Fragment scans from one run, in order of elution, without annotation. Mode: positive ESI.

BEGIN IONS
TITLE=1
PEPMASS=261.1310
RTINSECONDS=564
261.130 100
198.145 20
259.280 12
158.982 9
259.081 7
136.078 7
258.278 7
223.152 7
190.000 6
137.108 6
191.995 5
END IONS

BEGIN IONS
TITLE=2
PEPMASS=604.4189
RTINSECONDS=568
604.416 100
573.844 4
173.078 3
602.343 3
566.782 3
601.466 3
238.143 3
489.807 3
149.098 2
343.216 2
217.196 2
226.960 2
305.252 2
240.238 2
END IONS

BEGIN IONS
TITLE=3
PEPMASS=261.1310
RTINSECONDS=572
261.132 100
259.115 11
259.078 8
217.150 7
204.933 7
199.134 6
117.042 6
259.288 6
124.936 5
END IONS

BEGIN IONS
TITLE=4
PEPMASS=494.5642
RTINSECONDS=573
492.551 100
226.950 37
391.307 32
328.209 31
150.123 30
463.271 30
477.868 30
453.310 27
397.274 25
411.296 25
341.193 25
223.127 24
289.938 24
425.290 24
END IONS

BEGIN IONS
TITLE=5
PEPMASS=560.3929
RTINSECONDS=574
560.395 100
309.083 12
530.323 11
423.874 10
141.068 10
294.941 9
235.207 8
254.141 8
542.172 8
287.149 8
422.890 8
523.379 8
311.102 8
288.131 7
END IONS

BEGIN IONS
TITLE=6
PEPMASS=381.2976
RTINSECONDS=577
381.298 100
379.197 15
242.930 10
281.290 9
91.051 8
310.158 8
378.782 8
303.156 7
353.184 7
105.072 6
267.227 6
293.105 6
362.339 6
379.123 6
END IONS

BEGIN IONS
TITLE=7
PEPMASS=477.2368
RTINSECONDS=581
477.237 100
475.240 46
256.288 27
413.281 26
215.112 23
443.152 22
466.804 22
297.828 22
307.296 22
155.108 22
176.007 20
431.908 20
475.301 20
271.984 19
END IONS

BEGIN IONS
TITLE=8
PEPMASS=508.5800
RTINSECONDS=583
508.581 100
492.555 13
441.262 13
233.178 9
506.329 9
175.114 9
381.201 8
371.175 8
111.043 8
479.190 8
226.064 8
426.159 8
142.067 7
161.127 7
END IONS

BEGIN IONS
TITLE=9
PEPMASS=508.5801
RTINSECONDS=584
508.580 100
226.951 12
140.067 8
342.976 8
371.169 8
433.743 8
459.264 8
505.372 8
505.180 8
240.084 8
433.229 8
506.318 8
437.235 8
455.888 7
END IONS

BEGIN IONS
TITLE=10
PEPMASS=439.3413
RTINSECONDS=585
439.338 100
437.234 51
437.316 9
372.198 8
351.801 8
348.746 6
406.220 6
394.038 6
217.102 6
419.345 6
323.211 6
423.414 5
213.106 5
303.117 5
END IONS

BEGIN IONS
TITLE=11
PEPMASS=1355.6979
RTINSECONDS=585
1355.697 100
341.161 9
183.101 7
409.177 7
282.165 6
939.467 6
779.166 6
1091.484 6
1326.912 6
842.421 6
1280.050 6
1285.374 6
628.240 6
1285.289 6
END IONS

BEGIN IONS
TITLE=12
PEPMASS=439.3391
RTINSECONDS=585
439.338 100
437.234 44
159.107 8
399.266 8
111.904 6
406.236 6
437.319 6
332.178 5
198.179 5
437.490 5
406.208 5
166.050 5
187.106 5
418.241 5
END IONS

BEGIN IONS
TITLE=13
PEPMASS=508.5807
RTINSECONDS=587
508.580 100
188.104 16
256.296 10
144.081 9
342.185 7
257.195 7
393.214 7
437.254 7
254.147 6
438.239 6
258.871 6
463.300 6
263.118 6
467.396 6
END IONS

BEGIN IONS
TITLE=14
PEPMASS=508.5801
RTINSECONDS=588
508.580 100
232.132 11
321.197 10
236.989 9
122.062 9
472.746 8
417.379 8
221.109 8
195.101 8
421.218 7
438.229 7
89.905 7
286.168 7
502.786 7
END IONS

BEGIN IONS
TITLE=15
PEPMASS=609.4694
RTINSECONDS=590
609.470 100
607.285 12
607.393 7
547.264 4
283.253 4
186.122 3
576.853 3
541.388 3
605.429 3
559.876 3
606.432 3
281.233 3
339.205 3
119.083 3
END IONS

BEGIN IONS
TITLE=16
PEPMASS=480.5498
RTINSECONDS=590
480.549 100
412.926 6
339.201 5
247.255 5
458.284 5
242.283 5
395.711 5
337.258 5
478.196 5
478.340 4
115.063 4
251.210 4
256.300 4
163.862 4
END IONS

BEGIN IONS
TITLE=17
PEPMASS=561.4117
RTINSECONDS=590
561.410 100
559.366 11
559.431 10
558.041 10
191.182 9
534.882 9
303.242 9
309.082 8
382.299 8
299.170 7
247.137 7
173.128 7
224.880 7
383.311 7
END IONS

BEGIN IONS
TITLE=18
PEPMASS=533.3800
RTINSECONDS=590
533.379 100
235.094 23
271.132 11
184.886 11
163.132 10
510.324 10
531.326 10
364.163 8
226.953 8
492.887 8
475.246 8
213.045 8
487.344 8
363.165 8
END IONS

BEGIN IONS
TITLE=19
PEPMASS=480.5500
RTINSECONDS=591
480.550 100
442.316 3
270.144 2
133.088 2
127.066 2
275.115 2
256.296 2
334.319 2
411.222 2
478.238 2
283.176 2
255.153 2
275.822 2
278.895 2
END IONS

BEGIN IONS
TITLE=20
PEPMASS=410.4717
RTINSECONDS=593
410.471 100
352.286 7
352.350 5
196.130 5
241.202 5
394.358 5
158.185 4
275.264 4
375.326 4
321.068 4
408.191 4
249.211 4
393.344 4
193.201 4
END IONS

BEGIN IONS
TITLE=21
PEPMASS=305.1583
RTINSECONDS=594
305.157 100
303.107 11
303.165 5
167.034 5
226.204 4
285.218 4
237.182 4
242.102 4
302.202 4
232.157 4
189.166 4
271.165 4
END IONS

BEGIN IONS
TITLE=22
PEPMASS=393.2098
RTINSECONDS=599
393.211 100
139.900 10
291.179 10
173.789 9
149.025 8
158.961 8
275.274 8
181.986 8
391.184 8
391.294 8
314.142 8
245.231 7
183.163 7
113.137 7
END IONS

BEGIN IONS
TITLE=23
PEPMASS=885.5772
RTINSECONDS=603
495.298 100
496.302 43
413.267 34
494.563 18
414.268 11
226.952 10
497.306 8
885.579 8
410.466 7
882.480 6
455.312 6
495.192 5
265.959 5
411.489 5
END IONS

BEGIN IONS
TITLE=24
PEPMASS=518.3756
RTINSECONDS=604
473.317 100
361.192 85
451.379 49
474.319 39
305.128 31
475.321 20
518.380 18
452.383 14
417.260 14
516.362 14
249.069 13
306.126 12
516.552 10
453.435 9
END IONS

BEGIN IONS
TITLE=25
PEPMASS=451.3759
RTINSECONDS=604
451.375 100
414.273 19
172.077 13
441.792 10
380.405 9
141.124 9
382.337 9
392.128 8
430.409 8
302.140 8
387.240 8
382.831 7
385.793 7
406.107 7
END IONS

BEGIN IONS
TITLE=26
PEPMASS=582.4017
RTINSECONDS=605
582.402 100
451.364 11
579.410 9
579.348 9
580.260 8
175.962 8
109.098 8
301.221 7
173.154 7
135.003 7
516.167 7
281.189 7
500.222 7
572.420 7
END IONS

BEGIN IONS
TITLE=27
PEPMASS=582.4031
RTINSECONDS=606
582.404 100
579.255 32
504.244 25
503.242 24
580.261 21
535.267 20
579.352 13
505.249 11
371.733 11
492.578 10
420.228 10
579.468 10
551.328 10
204.138 10
END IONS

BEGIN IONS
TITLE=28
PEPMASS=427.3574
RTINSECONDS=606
427.359 100
226.954 39
425.356 22
425.498 16
221.126 14
121.105 12
424.489 12
214.264 12
394.374 11
207.117 10
231.100 10
155.081 10
127.109 10
164.086 10
END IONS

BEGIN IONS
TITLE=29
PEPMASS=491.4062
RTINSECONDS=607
491.408 100
449.344 56
389.292 48
295.230 44
144.933 42
167.013 42
450.331 41
218.918 39
270.306 38
489.314 38
242.245 37
271.315 37
288.931 37
451.369 37
END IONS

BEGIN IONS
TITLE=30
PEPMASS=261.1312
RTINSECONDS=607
261.130 100
107.944 8
145.992 8
190.915 8
219.101 7
216.092 7
133.969 6
180.953 6
259.271 6
187.057 6
259.124 5
END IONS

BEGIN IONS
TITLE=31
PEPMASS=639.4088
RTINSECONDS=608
639.405 100
569.315 20
637.330 18
637.470 12
443.299 11
107.075 11
572.426 11
258.121 10
111.055 10
295.296 10
348.123 10
365.361 10
226.951 10
277.120 9
END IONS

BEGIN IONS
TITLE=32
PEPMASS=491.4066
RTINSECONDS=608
240.273 100
489.830 74
339.675 72
240.933 65
240.174 64
374.244 61
158.972 59
437.249 58
197.152 57
226.949 57
247.048 57
412.276 55
489.333 55
220.937 54
END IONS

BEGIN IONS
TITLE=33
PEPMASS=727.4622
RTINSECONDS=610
727.459 100
725.538 22
252.876 17
381.334 13
226.951 12
592.822 12
430.909 11
393.075 11
403.261 11
593.127 11
295.186 10
214.142 10
298.970 10
186.124 9
END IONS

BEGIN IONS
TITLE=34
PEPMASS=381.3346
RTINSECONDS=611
381.334 100
95.058 11
313.183 10
243.933 10
235.106 9
354.225 9
253.880 9
322.861 9
107.965 8
158.970 7
184.889 7
378.976 7
225.965 7
157.108 7
END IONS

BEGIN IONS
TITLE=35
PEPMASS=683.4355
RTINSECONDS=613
683.437 100
681.414 17
226.952 15
614.357 11
239.121 10
635.401 9
379.204 9
429.280 9
678.423 9
265.957 9
279.291 9
615.862 9
156.981 8
370.044 8
END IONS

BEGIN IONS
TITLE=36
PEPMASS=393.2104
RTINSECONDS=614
393.211 100
158.962 23
390.258 11
358.232 9
271.171 9
345.232 8
149.021 8
226.953 7
306.885 6
390.173 6
93.073 6
391.159 6
391.342 5
END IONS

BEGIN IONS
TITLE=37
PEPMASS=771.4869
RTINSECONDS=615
771.486 100
226.953 53
430.917 27
498.910 22
362.922 18
566.892 16
301.162 14
461.304 12
702.391 11
195.170 11
737.480 11
768.552 11
449.333 10
402.769 10
END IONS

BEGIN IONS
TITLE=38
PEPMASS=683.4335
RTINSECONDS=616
683.428 100
273.154 16
681.490 10
621.428 10
123.097 9
255.155 8
489.318 8
597.318 8
502.445 8
646.801 8
139.893 7
287.323 7
549.352 7
163.119 7
END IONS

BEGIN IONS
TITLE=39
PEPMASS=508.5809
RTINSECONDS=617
508.580 100
506.568 7
437.234 7
226.954 6
478.288 5
141.162 5
371.166 5
306.941 4
439.136 4
505.282 4
223.132 4
442.871 4
361.063 4
440.159 4
END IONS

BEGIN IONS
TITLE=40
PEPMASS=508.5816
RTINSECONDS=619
508.580 100
226.956 9
437.241 8
177.113 7
421.218 6
505.346 6
291.145 6
155.084 5
155.106 5
469.329 5
506.165 5
417.237 5
465.822 5
506.562 5
END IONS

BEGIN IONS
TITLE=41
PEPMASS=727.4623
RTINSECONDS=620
727.459 100
725.445 17
657.367 16
592.454 16
252.879 14
287.182 12
497.314 12
325.186 12
468.303 12
372.194 12
685.434 12
249.202 11
525.844 11
692.479 11
END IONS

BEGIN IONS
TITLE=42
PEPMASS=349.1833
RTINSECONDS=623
349.184 100
347.137 11
218.174 11
214.964 6
155.084 4
218.209 4
347.202 4
END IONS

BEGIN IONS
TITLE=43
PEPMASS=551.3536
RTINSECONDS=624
551.355 100
509.313 62
510.319 33
481.260 30
482.258 15
437.773 10
258.272 10
218.056 9
226.947 9
257.102 9
395.216 9
510.702 9
549.378 9
536.559 9
END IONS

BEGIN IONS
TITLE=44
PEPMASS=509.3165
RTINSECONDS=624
509.315 100
507.322 31
507.801 14
469.370 9
507.414 7
226.951 7
265.961 6
470.364 6
441.297 5
188.103 5
434.323 5
471.775 5
507.209 5
111.063 5
END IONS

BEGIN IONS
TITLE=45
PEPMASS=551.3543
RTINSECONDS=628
551.356 100
481.254 20
549.439 19
482.271 15
523.733 13
447.353 13
549.337 12
171.063 11
419.998 11
136.113 11
481.475 11
226.962 10
217.108 10
243.787 10
END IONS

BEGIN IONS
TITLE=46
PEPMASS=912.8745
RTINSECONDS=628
494.566 100
495.567 69
226.951 24
492.399 13
607.449 9
270.248 8
488.840 7
494.431 7
170.099 7
498.904 7
368.265 6
109.105 6
630.918 6
224.883 6
END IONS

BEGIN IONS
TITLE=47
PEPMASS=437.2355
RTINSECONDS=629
437.237 100
184.892 12
371.170 6
290.242 6
226.949 6
320.861 6
413.724 6
434.273 5
315.151 5
315.101 5
221.935 4
269.068 4
376.345 4
435.285 4
END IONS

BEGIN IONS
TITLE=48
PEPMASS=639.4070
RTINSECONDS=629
639.411 100
553.311 12
569.314 10
301.180 9
283.259 9
554.305 9
637.380 8
429.275 8
129.988 8
608.396 8
223.090 8
255.236 8
430.931 8
184.104 8
END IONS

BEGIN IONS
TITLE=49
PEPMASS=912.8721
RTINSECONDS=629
494.566 100
495.569 56
496.572 22
480.549 10
226.951 7
265.963 7
388.252 5
438.503 5
242.933 5
424.258 5
430.927 5
646.854 5
471.954 5
276.937 5
END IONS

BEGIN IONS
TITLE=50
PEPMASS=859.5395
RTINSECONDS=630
441.297 100
859.532 44
442.299 29
226.949 23
158.968 17
310.248 14
438.501 13
845.061 13
820.786 13
494.565 12
264.174 12
369.909 10
379.936 10
418.962 10
END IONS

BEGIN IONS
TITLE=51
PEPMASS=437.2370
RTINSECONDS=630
437.235 100
435.215 16
188.994 12
156.101 12
165.015 12
369.154 11
321.909 10
265.952 9
368.195 9
321.863 9
417.256 9
368.100 8
184.889 8
233.119 8
END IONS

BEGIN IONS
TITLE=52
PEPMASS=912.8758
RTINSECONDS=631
494.563 100
495.569 37
226.949 11
496.571 9
265.960 7
158.963 5
362.927 5
494.482 4
909.650 4
596.820 3
129.990 3
175.039 3
200.951 3
345.224 3
END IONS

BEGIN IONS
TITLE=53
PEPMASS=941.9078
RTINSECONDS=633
522.595 100
523.599 54
226.953 30
524.608 17
462.870 8
521.598 8
345.113 7
441.215 7
494.560 7
297.186 7
265.966 7
420.470 7
687.371 7
675.960 6
END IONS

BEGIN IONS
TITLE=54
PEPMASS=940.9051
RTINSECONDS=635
522.599 100
523.600 33
226.954 18
524.608 18
701.277 10
158.962 9
265.960 8
362.925 8
496.582 7
441.300 7
770.844 7
566.896 6
361.371 6
156.954 6
END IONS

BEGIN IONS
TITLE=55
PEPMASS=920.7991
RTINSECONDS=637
441.298 100
438.507 30
226.954 18
439.505 16
442.301 16
265.970 14
432.920 13
508.582 11
594.252 9
494.559 9
281.187 8
214.137 8
316.159 8
581.313 8
END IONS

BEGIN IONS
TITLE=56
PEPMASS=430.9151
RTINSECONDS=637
226.951 100
429.315 20
428.304 13
158.965 12
429.228 11
224.964 9
90.977 9
177.110 7
185.894 7
252.879 7
265.966 7
203.056 7
346.128 7
415.253 7
END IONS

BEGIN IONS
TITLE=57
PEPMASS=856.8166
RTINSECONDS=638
441.299 100
438.505 26
442.300 21
439.505 10
226.949 7
854.602 4
158.965 3
430.922 3
531.354 3
294.941 3
436.346 3
439.712 3
302.214 2
523.597 2
END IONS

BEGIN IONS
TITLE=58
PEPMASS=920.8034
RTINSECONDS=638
441.300 100
438.506 46
442.299 34
226.950 29
439.507 24
443.315 18
593.241 15
430.902 14
496.571 13
495.560 12
502.499 12
839.047 11
592.820 11
266.184 10
END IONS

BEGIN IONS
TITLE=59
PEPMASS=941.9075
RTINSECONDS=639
522.598 100
523.597 64
226.955 23
362.930 14
401.942 12
351.734 10
441.300 10
252.148 10
566.884 10
202.994 9
400.186 8
438.495 8
158.962 8
466.531 8
END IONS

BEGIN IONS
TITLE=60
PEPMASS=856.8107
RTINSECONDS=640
441.298 100
438.503 52
442.304 23
439.507 13
226.953 10
145.831 6
288.698 6
362.929 6
494.573 6
439.338 5
810.912 4
430.903 4
844.886 4
853.604 4
END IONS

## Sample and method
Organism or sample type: Cyanobacteria
Acquired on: maXis
Preparation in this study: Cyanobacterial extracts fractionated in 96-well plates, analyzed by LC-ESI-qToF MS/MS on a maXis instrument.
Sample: method: LC-ESI-qToF MS/MS, maXis
Data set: Cyanobacteria
